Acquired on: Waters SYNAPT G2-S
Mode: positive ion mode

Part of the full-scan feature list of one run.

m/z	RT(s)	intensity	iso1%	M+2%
858.597	228	2.2e3	-	-
879.613	228	2.2e3	-	-
465.319	228	2.2e3	-	-
479.333	228	2.2e3	-	-
530.376	228	2.1e3	-	-
376.319	228	2.1e3	-	-
624.957	228	2.0e3	-	-
507.365	228	1.8e3	-	-
570.913	230	3.0e3	-	-
250.178	230	2.9e3	-	-
836.589	230	2.8e3	-	-
647.935	230	2.8e3	-	-
635.326	230	2.2e3	-	-
601.877	230	2.1e3	-	-
909.647	230	2.0e3	-	-
607.295	230	1.9e3	-	-
161.096	230	1.7e3	-	-
106.037	230	1.7e3	-	-
921.690	232	3.1e3	-	-
1085.754	232	2.7e3	-	-
603.908	232	2.3e3	99	-
300.289	232	1.8e3	-	-
673.484	234	2.8e3	-	-
789.612	234	2.4e3	-	-
862.671	234	2.3e3	-	-
351.255	234	2.1e3	-	-
1112.674	234	1.9e3	-	-
437.236	234	1.8e3	-	-
970.654	234	1.7e3	-	-
1185.850	236	3.2e3	-	-
950.725	236	3.1e3	-	-
692.463	236	2.2e3	-	-
672.522	236	2.0e3	-	-
629.958	236	1.8e3	-	-
668.983	236	1.7e3	-	-
460.279	238	2.4e3	-	-
585.932	238	2.2e3	-	-
298.347	238	2.2e3	-	-
578.416	238	2.1e3	-	-
614.939	238	1.8e3	-	-
385.235	240	2.9e3	-	-
997.700	240	2.8e3	-	-
662.462	240	2.6e3	-	-
833.638	240	2.5e3	-	-
648.436	240	2.3e3	-	-
1129.781	240	2.2e3	-	-
491.373	240	2.0e3	-	-
524.451	240	1.7e3	-	-
641.539	240	1.7e3	-	-
920.557	242	2.0e3	-	-
663.457	242	1.9e3	-	-
698.438	242	1.7e3	-	-
858.101	245	2.8e3	-	-
621.440	245	2.0e3	-	-
612.504	247	2.5e3	-	-
433.331	247	2.4e3	-	-
759.568	247	2.4e3	-	-
607.946	247	2.4e3	-	-
503.330	247	2.3e3	-	-
614.409	247	2.2e3	-	-
793.064	247	2.1e3	-	-
669.947	249	2.9e3	-	-
1102.735	249	2.3e3	-	-
639.946	249	2.3e3	90	-
691.960	249	2.3e3	-	-
713.973	249	2.2e3	-	-
604.354	251	2.6e3	-	-
133.102	251	1.8e3	-	-
409.279	253	2.5e3	-	-
552.483	253	2.5e3	-	-
661.958	253	2.3e3	-	-
601.876	253	2.0e3	-	-
465.320	253	1.9e3	-	-
964.584	253	1.7e3	-	-
818.646	253	1.7e3	-	-
225.179	253	1.6e3	-	-
431.241	255	3.2e3	-	-
625.921	255	3.0e3	-	-
432.280	255	2.9e3	-	-
705.512	255	2.4e3	-	-
182.063	255	2.2e3	-	-
778.581	255	2.0e3	-	-
293.174	255	1.8e3	-	-
233.079	255	1.8e3	-	-
607.295	255	1.7e3	-	-
557.347	257	2.7e3	-	-
706.489	257	2.6e3	-	-
683.973	257	2.2e3	77	-
728.501	257	1.8e3	-	-
1041.635	257	1.6e3	-	-
521.331	259	2.4e3	-	-
568.478	259	2.2e3	-	-
367.333	259	2.1e3	-	-
499.277	259	2.0e3	-	-
489.360	259	1.9e3	-	-
859.605	259	1.7e3	-	-
200.074	259	1.6e3	-	-
195.149	259	1.6e3	-	-
167.034	259	1.5e3	-	-
698.436	261	2.1e3	-	-
481.262	261	2.1e3	-	-
566.929	261	2.0e3	-	-
663.456	261	1.9e3	-	-
595.919	261	1.7e3	-	-
749.540	264	2.4e3	-	-
394.330	264	1.8e3	-	-
595.873	264	1.7e3	-	-
151.123	264	1.5e3	-	-
749.520	266	2.8e3	-	-
427.282	266	2.8e3	-	-
519.891	266	2.1e3	-	-
331.214	266	2.1e3	-	-
310.236	266	2.0e3	-	-
540.447	266	2.0e3	-	-
610.383	266	1.8e3	-	-
632.395	266	1.8e3	-	-
353.266	266	1.7e3	-	-
541.906	268	2.5e3	-	-
121.028	268	2.1e3	-	-
254.249	268	1.7e3	-	-
832.578	268	1.6e3	-	-
618.434	270	2.4e3	-	-
359.219	270	1.9e3	-	-
276.170	270	1.8e3	-	-
530.378	270	1.8e3	-	-
998.702	270	1.7e3	-	-
1172.711	270	1.6e3	-	-
393.209	272	2.2e3	-	-
716.443	272	1.8e3	-	-
641.539	272	1.8e3	-	-
302.248	272	1.6e3	-	-
621.438	274	2.3e3	-	-
678.474	277	2.8e3	-	-
168.150	277	2.7e3	-	-
535.334	277	2.3e3	-	-
508.456	277	2.1e3	-	-
592.927	277	1.7e3	-	-
296.295	277	1.6e3	-	-
151.123	277	1.6e3	-	-
158.096	277	1.3e3	-	-
741.457	279	3.0e3	-	-
376.317	279	2.8e3	-	-
676.422	279	2.4e3	-	-
255.231	279	1.4e3	-	-
537.354	281	1.9e3	-	-
981.598	281	1.7e3	-	-
579.862	283	1.9e3	-	-
749.463	285	2.3e3	-	-
119.069	285	1.9e3	-	-
601.875	288	2.7e3	-	-
472.290	288	2.5e3	-	-
648.380	288	2.1e3	-	-
262.113	288	1.7e3	-	-
478.320	288	1.5e3	-	-
449.361	290	2.4e3	-	-
275.164	290	2.0e3	-	-
760.465	290	1.8e3	-	-
662.414	292	1.7e3	-	-
137.096	292	1.5e3	-	-
465.338	294	2.3e3	-	-
766.531	294	2.2e3	-	-
929.668	294	1.9e3	-	-
313.274	294	1.6e3	-	-
802.592	296	2.8e3	-	-
689.426	296	2.6e3	-	-
717.468	296	2.6e3	-	-
1025.623	296	1.9e3	-	-
407.336	296	1.9e3	-	-
859.604	296	1.8e3	-	-
706.441	296	1.5e3	-	-
909.558	296	1.5e3	-	-
526.430	296	1.5e3	-	-
722.503	298	2.5e3	-	-
471.332	298	2.4e3	-	-
872.542	298	1.8e3	-	-
563.917	298	1.8e3	-	-
416.374	298	1.8e3	-	-
667.913	298	1.7e3	-	-
590.426	300	2.2e3	-	-
921.690	300	1.8e3	-	-
550.628	300	1.7e3	-	-
953.580	300	1.6e3	-	-
804.490	302	2.1e3	-	-
556.442	302	2.1e3	-	-
711.441	304	2.1e3	-	-
223.217	304	2.1e3	-	-
610.384	304	2.0e3	-	-
327.252	304	1.9e3	-	-
468.389	304	1.8e3	-	-
486.306	304	1.6e3	-	-
133.101	304	1.5e3	-	-
409.280	307	2.7e3	-	-
283.175	307	1.7e3	-	-
447.346	309	2.5e3	-	-
736.491	309	1.9e3	-	-
920.559	309	1.6e3	-	-
614.409	311	2.0e3	-	-
1172.710	311	1.8e3	-	-
161.096	311	1.4e3	-	-
678.478	313	2.6e3	-	-
